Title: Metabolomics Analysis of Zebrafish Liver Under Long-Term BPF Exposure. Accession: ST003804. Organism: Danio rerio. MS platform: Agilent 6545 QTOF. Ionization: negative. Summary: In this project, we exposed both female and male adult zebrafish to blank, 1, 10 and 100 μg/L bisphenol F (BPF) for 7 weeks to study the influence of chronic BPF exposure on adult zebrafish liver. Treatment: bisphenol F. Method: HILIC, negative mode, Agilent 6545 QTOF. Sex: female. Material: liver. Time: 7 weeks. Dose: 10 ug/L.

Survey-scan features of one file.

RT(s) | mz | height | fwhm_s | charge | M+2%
337 | 171.0 | 1.7e3 | 12 | - | -
337 | 307.0 | 4.9e2 | 15 | - | -
337 | 185.0 | 4.9e2 | 11 | - | -
338 | 391.1 | 4.7e3 | 8 | 1 | -
338 | 104.0 | 4.3e3 | 50 | - | -
338 | 383.1 | 3.6e3 | 9 | 1 | -
338 | 390.1 | 1.0e3 | 8 | - | -
338 | 487.1 | 9.1e2 | 8 | - | -
338 | 87.0 | 4.1e2 | 64 | - | -
339 | 113.0 | 1.8e3 | 7 | - | -
340 | 210.0 | 4.9e2 | 7 | - | -
344 | 245.0 | 6.4e3 | 7 | 1 | -
345 | 248.1 | 4.8e2 | 7 | - | -
347 | 175.0 | 3.2e3 | 5 | - | -
347 | 784.2 | 9.0e2 | 9 | 1 | -
347 | 344.1 | 4.1e2 | 5 | - | -
347 | 293.2 | 4.0e2 | 22 | - | -
348 | 201.0 | 4.1e2 | 24 | - | -
348 | 189.0 | 4.0e2 | 17 | - | -
349 | 173.0 | 1.5e3 | 12 | - | -
349 | 236.1 | 3.9e2 | 7 | - | -
350 | 191.0 | 2.3e3 | 60 | - | -
350 | 361.0 | 1.3e3 | 18 | - | -
350 | 116.9 | 1.2e3 | 56 | - | -
350 | 215.1 | 4.9e2 | 23 | - | -
351 | 195.1 | 4.1e3 | 9 | - | -
351 | 209.0 | 8.6e2 | 26 | - | -
352 | 227.0 | 9.0e2 | 16 | - | -
352 | 283.0 | 8.4e2 | 21 | - | -
352 | 169.1 | 4.2e2 | 17 | - | -
353 | 119.0 | 5.7e3 | 23 | - | -
353 | 215.0 | 3.1e3 | 20 | - | -
353 | 217.0 | 1.0e3 | 20 | - | -
353 | 131.0 | 7.5e2 | 22 | - | -
353 | 349.2 | 5.9e2 | 16 | - | -
354 | 179.1 | 1.9e4 | 16 | 1 | -
354 | 89.0 | 1.2e4 | 21 | 1 | -
354 | 359.1 | 5.5e3 | 12 | 1 | -
354 | 113.0 | 2.9e3 | 18 | - | -
354 | 161.0 | 2.9e3 | 21 | - | -
354 | 143.0 | 1.6e3 | 31 | - | -
354 | 547.2 | 1.3e3 | 7 | - | -
354 | 149.0 | 7.0e2 | 17 | - | -
354 | 366.1 | 6.8e2 | 11 | - | -
354 | 115.1 | 4.5e2 | 74 | - | -
355 | 165.0 | 5.4e3 | 9 | - | -
355 | 71.0 | 3.1e3 | 22 | - | -
355 | 367.1 | 3.0e3 | 8 | 1 | -
355 | 101.0 | 2.7e3 | 21 | - | -
355 | 225.1 | 6.5e2 | 20 | - | -
355 | 128.0 | 5.0e2 | 9 | - | -
355 | 242.1 | 4.3e2 | 20 | - | -
355 | 105.9 | 4.0e2 | 126 | - | -
357 | 298.1 | 2.1e4 | 4 | 1 | -
357 | 174.0 | 2.5e3 | 13 | - | -
357 | 160.1 | 6.5e2 | 7 | - | -
358 | 118.1 | 2.3e4 | 6 | 1 | -
358 | 310.1 | 1.3e3 | 5 | - | -
358 | 292.0 | 4.3e2 | 4 | - | -
359 | 310.1 | 1.1e3 | 7 | - | -
359 | 74.0 | 4.5e2 | 6 | - | -
360 | 304.1 | 2.5e3 | 5 | - | -
361 | 87.0 | 1.6e3 | 13 | - | -
361 | 146.0 | 5.5e2 | 8 | - | -
362 | 175.0 | 1.0e5 | 8 | 1 | 1
362 | 124.0 | 3.7e4 | 4 | - | -
362 | 130.1 | 8.0e3 | 8 | - | -
362 | 115.0 | 1.6e3 | 10 | - | -
362 | 363.1 | 4.2e2 | 5 | - | -
363 | 88.0 | 1.3e4 | 8 | 1 | -
363 | 351.1 | 3.6e3 | 6 | 1 | -
365 | 124.0 | 2.4e5 | 4 | - | -
365 | 300.0 | 5.9e3 | 10 | 1 | -
367 | 168.0 | 6.1e2 | 10 | - | -
367 | 749.1 | 5.3e2 | 13 | - | -
367 | 143.1 | 4.1e2 | 22 | - | -
368 | 124.0 | 2.8e5 | 6 | 1 | 3
368 | 249.0 | 1.7e4 | 9 | 1 | 8
368 | 80.0 | 6.5e3 | 9 | - | -
368 | 499.1 | 1.3e3 | 12 | - | -
368 | 320.1 | 8.9e2 | 9 | - | -
368 | 82.0 | 4.4e2 | 7 | - | -
369 | 171.0 | 7.3e2 | 8 | - | -
369 | 624.1 | 7.1e2 | 14 | - | -
371 | 318.1 | 9.8e2 | 8 | - | -
371 | 999.1 | 4.8e2 | 9 | - | -
372 | 874.1 | 5.5e2 | 12 | - | -
377 | 279.1 | 1.2e3 | 8 | - | -
377 | 81.0 | 4.7e2 | 69 | - | -
379 | 298.0 | 2.8e3 | 8 | 1 | -
380 | 808.1 | 1.9e3 | 7 | 1 | -
380 | 403.6 | 1.1e3 | 8 | - | -
380 | 116.9 | 7.0e2 | 10 | - | -
380 | 271.0 | 5.8e2 | 7 | - | -
380 | 209.0 | 5.6e2 | 4 | - | -
381 | 173.0 | 1.9e3 | 6 | - | -
381 | 194.9 | 1.1e3 | 9 | - | -
381 | 263.1 | 5.8e2 | 7 | - | -
381 | 165.0 | 4.1e2 | 22 | - | -
383 | 154.1 | 6.0e3 | 14 | 1 | -
383 | 195.1 | 3.9e3 | 9 | - | -
383 | 270.1 | 8.9e2 | 5 | - | -
386 | 128.0 | 5.6e2 | 10 | - | -
386 | 481.2 | 4.1e2 | 4 | - | -
387 | 145.1 | 6.1e4 | 8 | 1 | 1
387 | 291.1 | 3.5e3 | 7 | - | -
387 | 313.1 | 1.8e3 | 8 | - | -
387 | 127.1 | 1.6e3 | 10 | - | -
390 | 205.0 | 1.1e3 | 7 | - | -
391 | 319.0 | 1.2e3 | 14 | - | -
392 | 131.0 | 5.3e3 | 5 | - | -
392 | 337.1 | 5.8e2 | 10 | - | -
392 | 113.0 | 5.5e2 | 9 | - | -
393 | 147.0 | 1.5e3 | 30 | - | -
393 | 255.2 | 8.5e2 | 600 | - | -
394 | 487.2 | 4.0e3 | 7 | - | -
394 | 143.1 | 4.2e2 | 75 | - | -
395 | 473.2 | 2.6e3 | 6 | 1 | -
395 | 173.0 | 1.5e3 | 11 | - | -
395 | 496.2 | 1.0e3 | 8 | - | -
395 | 129.0 | 9.4e2 | 14 | - | -
395 | 404.1 | 6.1e2 | 5 | - | -
395 | 87.0 | 3.9e2 | 25 | - | -
396 | 191.0 | 2.1e3 | 16 | - | -
396 | 89.0 | 6.1e2 | 12 | - | -
396 | 377.1 | 5.2e2 | 6 | - | -
396 | 466.1 | 4.5e2 | 4 | - | -
396 | 286.1 | 3.9e2 | 7 | - | -
397 | 161.0 | 6.3e3 | 11 | 1 | -
397 | 341.1 | 2.8e3 | 11 | 1 | -
397 | 664.1 | 1.9e3 | 8 | 1 | -
397 | 179.1 | 1.8e3 | 23 | - | -
397 | 533.1 | 9.7e2 | 8 | - | -
397 | 683.2 | 9.3e2 | 7 | - | -
397 | 209.0 | 8.3e2 | 11 | - | -
397 | 221.1 | 7.9e2 | 23 | - | -
397 | 101.0 | 6.2e2 | 13 | - | -
398 | 104.0 | 1.3e3 | 7 | - | -
398 | 446.2 | 9.7e2 | 6 | - | -
398 | 551.1 | 6.0e2 | 9 | - | -
398 | 281.1 | 4.0e2 | 21 | - | -
399 | 143.0 | 5.2e2 | 35 | - | -
400 | 688.2 | 1.6e3 | 7 | 1 | -
401 | 346.1 | 1.0e4 | 7 | 1 | -
401 | 189.0 | 6.7e2 | 6 | - | -
401 | 173.0 | 6.0e2 | 9 | - | -
401 | 266.9 | 4.8e2 | 4 | - | -
402 | 453.1 | 1.4e3 | 6 | - | -
403 | 111.0 | 3.1e3 | 7 | - | -
403 | 79.0 | 1.8e3 | 8 | - | -
403 | 653.1 | 9.8e2 | 6 | - | -
403 | 418.1 | 8.4e2 | 5 | - | -
405 | 613.2 | 1.5e3 | 7 | 1 | -
405 | 152.5 | 5.8e2 | 6 | - | -
405 | 648.2 | 4.5e2 | 10 | - | -
406 | 306.1 | 7.0e4 | 8 | 1 | 3
409 | 146.0 | 3.4e4 | 10 | 1 | -
409 | 102.1 | 1.7e3 | 11 | - | -
409 | 128.0 | 9.4e2 | 10 | - | -
411 | 662.1 | 6.0e3 | 8 | 1 | -
411 | 540.1 | 1.6e3 | 8 | 1 | -
411 | 131.1 | 1.2e3 | 8 | - | -
412 | 488.2 | 7.4e3 | 10 | 1 | -
412 | 214.1 | 7.7e2 | 10 | - | -
412 | 293.1 | 5.3e2 | 13 | - | -
413 | 321.1 | 4.5e2 | 6 | - | -
414 | 225.1 | 6.5e2 | 8 | - | -
415 | 91.0 | 1.7e3 | 16 | - | -
416 | 320.0 | 4.9e2 | 4 | - | -
417 | 174.0 | 3.0e3 | 6 | - | -
417 | 474.1 | 1.3e3 | 5 | - | -
417 | 173.0 | 9.4e2 | 5 | - | -
417 | 194.9 | 9.2e2 | 6 | - | -
417 | 83.0 | 5.6e2 | 8 | - | -
420 | 132.0 | 3.4e4 | 9 | 1 | -
421 | 88.0 | 1.9e3 | 10 | - | -
423 | 244.1 | 1.4e4 | 8 | 1 | -
423 | 182.1 | 3.8e3 | 8 | - | -
423 | 548.2 | 6.5e2 | 7 | - | -
423 | 427.1 | 4.2e2 | 5 | - | -
424 | 97.0 | 1.3e4 | 8 | - | -
424 | 79.0 | 2.2e3 | 9 | - | -
424 | 96.0 | 1.5e3 | 8 | - | -
424 | 228.1 | 1.4e3 | 9 | - | -
424 | 123.0 | 1.3e3 | 9 | - | -
424 | 167.0 | 8.8e2 | 8 | - | -
424 | 124.0 | 6.0e2 | 9 | - | -
424 | 168.0 | 5.4e2 | 9 | - | -
424 | 280.0 | 4.1e2 | 7 | - | -
425 | 117.0 | 3.3e3 | 4 | - | -
425 | 103.0 | 8.1e2 | 12 | - | -
426 | 168.0 | 1.9e3 | 10 | - | -
426 | 154.1 | 1.2e3 | 11 | - | -
428 | 134.0 | 4.6e2 | 14 | - | -
429 | 171.0 | 1.3e4 | 6 | - | -
430 | 343.0 | 1.6e3 | 5 | - | -
430 | 166.1 | 4.4e2 | 43 | - | -
430 | 193.0 | 4.0e2 | 5 | - | -
431 | 194.9 | 6.6e2 | 11 | - | -
431 | 327.0 | 6.3e2 | 4 | - | -
431 | 177.0 | 5.0e2 | 5 | - | -
431 | 115.1 | 4.3e2 | 18 | - | -
431 | 83.0 | 3.9e2 | 17 | - | -
432 | 129.0 | 4.1e2 | 7 | - | -
433 | 147.0 | 3.1e3 | 8 | - | -
433 | 323.0 | 1.8e3 | 8 | - | -
433 | 675.2 | 8.8e2 | 5 | - | -
433 | 558.1 | 6.3e2 | 8 | - | -
433 | 229.0 | 4.7e2 | 5 | - | -
434 | 173.0 | 5.1e2 | 10 | - | -
435 | 145.0 | 8.2e3 | 8 | 1 | -
435 | 101.0 | 2.0e3 | 8 | - | -
436 | 649.2 | 8.9e2 | 7 | - | -
438 | 171.0 | 7.3e2 | 7 | - | -
440 | 487.1 | 9.1e2 | 8 | - | -
441 | 606.1 | 1.3e4 | 7 | 1 | 4
441 | 172.0 | 8.2e2 | 10 | - | -
442 | 190.0 | 1.5e3 | 7 | - | -
444 | 210.0 | 1.3e3 | 8 | - | -
445 | 347.0 | 1.6e4 | 8 | 1 | 2
445 | 341.1 | 5.1e3 | 19 | 1 | -
445 | 426.0 | 3.3e3 | 10 | 1 | -
445 | 443.1 | 9.1e2 | 19 | - | -
445 | 851.2 | 8.6e2 | 8 | - | -
446 | 503.2 | 1.1e4 | 18 | 1 | 5
446 | 161.0 | 3.1e3 | 19 | - | -
446 | 425.1 | 9.9e2 | 18 | - | -
446 | 383.1 | 6.5e2 | 19 | - | -
446 | 549.2 | 5.0e2 | 18 | - | -
448 | 613.1 | 4.6e2 | 6 | - | -
448 | 229.0 | 4.4e2 | 11 | - | -
450 | 445.0 | 5.2e2 | 5 | - | -
451 | 601.1 | 9.1e2 | 7 | - | -
453 | 176.9 | 4.7e2 | 9 | - | -
454 | 194.9 | 2.1e3 | 6 | - | -
454 | 140.0 | 8.2e2 | 10 | - | -
454 | 254.9 | 5.6e2 | 15 | - | -
454 | 222.0 | 4.7e2 | 6 | - | -
455 | 89.0 | 5.4e2 | 17 | - | -
456 | 97.0 | 9.1e3 | 14 | - | -
456 | 115.0 | 2.8e3 | 13 | - | -
456 | 292.9 | 1.5e3 | 9 | - | -
457 | 133.0 | 5.5e4 | 12 | 1 | 4
457 | 79.0 | 2.2e3 | 16 | - | -
457 | 91.0 | 1.5e3 | 9 | - | -
457 | 231.0 | 1.1e3 | 8 | - | -
457 | 196.9 | 9.8e2 | 13 | - | -
458 | 153.0 | 2.8e3 | 9 | - | -
458 | 207.0 | 1.9e3 | 10 | - | -
459 | 174.9 | 5.0e2 | 20 | - | -
459 | 196.0 | 4.7e2 | 7 | - | -
460 | 71.0 | 4.2e2 | 11 | - | -
462 | 259.0 | 2.5e3 | 14 | - | -
462 | 357.0 | 1.6e3 | 8 | - | -
462 | 91.0 | 1.6e3 | 6 | - | -
464 | 763.2 | 5.3e2 | 17 | - | -
467 | 163.0 | 4.4e2 | 37 | - | -
468 | 84.0 | 5.5e3 | 534 | - | -
469 | 387.0 | 4.1e2 | 5 | - | -
470 | 289.0 | 1.4e3 | 8 | - | -
471 | 565.0 | 1.2e4 | 8 | 1 | 4
473 | 665.2 | 8.7e3 | 16 | 1 | 6
474 | 161.0 | 4.5e2 | 18 | - | -
477 | 151.0 | 6.1e2 | 9 | - | -
477 | 81.0 | 4.2e2 | 96 | - | -
478 | 169.0 | 3.4e4 | 9 | 1 | 3
478 | 362.1 | 8.4e2 | 9 | - | -
478 | 403.0 | 5.8e2 | 11 | - | -
482 | 506.0 | 4.6e3 | 14 | 1 | -
482 | 185.0 | 1.2e3 | 9 | - | -
482 | 149.0 | 5.3e2 | 13 | - | -
482 | 83.0 | 4.4e2 | 49 | - | -
484 | 91.0 | 1.7e3 | 9 | - | -
485 | 519.1 | 6.9e2 | 5 | - | -
486 | 259.0 | 6.3e3 | 8 | 1 | -
487 | 357.0 | 5.8e3 | 7 | 1 | 7
488 | 139.0 | 1.8e3 | 9 | - | -
489 | 143.9 | 4.2e2 | 17 | - | -
492 | 270.9 | 1.2e3 | 17 | - | -
492 | 351.1 | 1.2e3 | 11 | - | -
493 | 99.0 | 1.0e3 | 14 | - | -
494 | 283.0 | 5.7e2 | 14 | - | -
495 | 97.0 | 3.1e4 | 14 | - | -
495 | 194.9 | 1.3e4 | 9 | - | -
495 | 196.9 | 9.8e2 | 9 | - | -
495 | 80.0 | 7.3e2 | 15 | - | -
496 | 264.9 | 2.3e3 | 6 | - | -
497 | 174.9 | 1.8e3 | 14 | - | -
497 | 371.5 | 1.1e3 | 8 | - | -
497 | 744.1 | 9.0e2 | 8 | - | -
497 | 176.9 | 4.2e2 | 4 | - | -
498 | 167.0 | 3.1e3 | 7 | - | -
498 | 79.0 | 1.4e3 | 7 | - | -
498 | 252.9 | 9.5e2 | 14 | - | -
499 | 89.0 | 2.2e3 | 13 | - | -
499 | 245.0 | 7.0e2 | 6 | - | -
500 | 194.9 | 1.1e3 | 32 | - | -
503 | 91.0 | 1.8e3 | 7 | - | -
503 | 189.0 | 5.1e2 | 16 | - | -
503 | 96.0 | 4.5e2 | 18 | - | -
504 | 173.0 | 1.6e3 | 9 | - | -
504 | 116.9 | 7.3e2 | 30 | - | -
515 | 123.0 | 6.1e2 | 16 | - | -
515 | 167.0 | 3.9e2 | 11 | - | -
517 | 145.0 | 9.4e2 | 17 | - | -
517 | 611.1 | 9.4e2 | 9 | - | -
517 | 305.1 | 5.1e2 | 8 | - | -
519 | 101.0 | 4.2e3 | 14 | - | -
522 | 182.9 | 1.4e3 | 5 | - | -
524 | 161.0 | 1.0e4 | 10 | 1 | 7
524 | 73.0 | 1.0e4 | 10 | - | -
524 | 198.9 | 3.7e3 | 8 | - | -
524 | 236.9 | 2.0e3 | 7 | - | -
524 | 336.8 | 4.8e2 | 5 | - | -
525 | 117.0 | 3.3e4 | 10 | 1 | 6
525 | 154.9 | 3.0e3 | 8 | - | -
525 | 200.9 | 5.3e2 | 7 | - | -
525 | 298.9 | 5.1e2 | 7 | - | -
525 | 156.9 | 4.5e2 | 6 | - | -
526 | 75.0 | 7.1e2 | 10 | - | -
528 | 220.9 | 1.3e3 | 12 | - | -
529 | 138.9 | 2.6e3 | 14 | - | -
529 | 182.9 | 2.4e3 | 11 | - | -
532 | 101.0 | 1.4e4 | 13 | - | -
532 | 145.0 | 2.5e3 | 14 | - | -
532 | 204.9 | 9.9e2 | 10 | - | -
533 | 123.0 | 3.0e3 | 8 | - | -
533 | 167.0 | 1.6e3 | 10 | - | -
533 | 188.9 | 6.2e2 | 10 | - | -
533 | 85.0 | 4.5e2 | 21 | - | -
538 | 579.0 | 1.2e3 | 9 | - | -
541 | 91.0 | 1.6e3 | 8 | - | -
546 | 145.1 | 8.1e2 | 9 | - | -
552 | 173.1 | 6.2e2 | 10 | - | -
555 | 339.9 | 4.1e2 | 229 | - | -
562 | 194.9 | 7.0e2 | 84 | - | -
563 | 320.1 | 8.3e2 | 9 | - | -
581 | 104.0 | 1.5e3 | 278 | - | -
581 | 81.0 | 3.9e2 | 23 | - | -
585 | 97.0 | 4.0e2 | 42 | - | -
591 | 77.0 | 5.4e2 | 204 | - | -
599 | 154.9 | 6.0e2 | 108 | - | -
601 | 173.0 | 2.6e3 | 133 | - | -
604 | 95.0 | 8.2e3 | 283 | - | -
621 | 232.9 | 4.4e2 | 103 | - | -
638 | 96.0 | 5.3e2 | 180 | - | -
682 | 133.0 | 4.0e2 | 135 | - | -
710 | 91.0 | 1.7e3 | 420 | - | -
828 | 191.0 | 1.4e3 | 186 | - | -
831 | 97.0 | 1.5e3 | 60 | - | -
834 | 175.0 | 4.7e3 | 243 | - | -
846 | 156.9 | 7.7e2 | 121 | - | -
926 | 77.0 | 4.2e2 | 26 | - | -
956 | 293.2 | 4.1e2 | 37 | - | -
957 | 77.0 | 4.7e2 | 10 | - | -
960 | 337.9 | 2.7e3 | 5 | - | -
961 | 249.0 | 3.9e4 | 5 | - | -
964 | 119.0 | 4.2e4 | 14 | - | -
991 | 119.0 | 1.5e4 | 14 | - | -
1007 | 119.0 | 1.4e4 | 12 | - | -
1011 | 196.0 | 4.0e2 | 49 | - | -
1022 | 119.0 | 1.4e4 | 8 | - | -
1033 | 103.0 | 3.9e2 | 59 | - | -
1049 | 119.0 | 1.4e4 | 18 | - | -
1075 | 119.0 | 1.3e4 | 6 | - | -
1084 | 119.0 | 1.3e4 | 11 | - | -
1086 | 103.0 | 4.3e2 | 69 | - | -
1097 | 119.0 | 1.3e4 | 8 | - | -
1103 | 119.0 | 1.3e4 | 9 | - | -
1109 | 281.0 | 3.9e2 | 258 | - | -
1110 | 119.0 | 1.3e4 | 6 | - | -
1115 | 119.0 | 1.3e4 | 8 | - | -
1125 | 119.0 | 1.3e4 | 7 | - | -
1138 | 119.0 | 1.3e4 | 7 | - | -
1148 | 119.0 | 1.3e4 | 6 | - | -
1157 | 119.0 | 1.3e4 | 8 | - | -
1162 | 119.0 | 1.3e4 | 7 | - | -
1170 | 119.0 | 1.3e4 | 4 | - | -
1174 | 103.0 | 4.2e2 | 63 | - | -
1177 | 119.0 | 1.2e4 | 9 | - | -
1210 | 119.0 | 1.2e4 | 4 | - | -
1213 | 119.0 | 1.2e4 | 4 | - | -
1219 | 119.0 | 1.3e4 | 7 | - | -
1234 | 119.0 | 1.2e4 | 13 | - | -
1245 | 119.0 | 1.3e4 | 9 | - | -
1257 | 119.0 | 1.3e4 | 8 | - | -
1269 | 119.0 | 1.2e4 | 9 | - | -
1290 | 119.0 | 1.3e4 | 9 | - | -
1304 | 119.0 | 1.2e4 | 15 | - | -
1328 | 119.0 | 1.2e4 | 13 | - | -
1332 | 103.0 | 4.2e2 | 132 | - | -
1340 | 119.0 | 1.3e4 | 15 | - | -
1363 | 119.0 | 1.2e4 | 14 | - | -
1388 | 119.0 | 1.2e4 | 13 | - | -
1406 | 119.0 | 1.2e4 | 12 | - | -
1415 | 119.0 | 1.3e4 | 6 | - | -
1424 | 119.0 | 1.2e4 | 13 | - | -
1432 | 119.0 | 1.2e4 | 5 | - | -
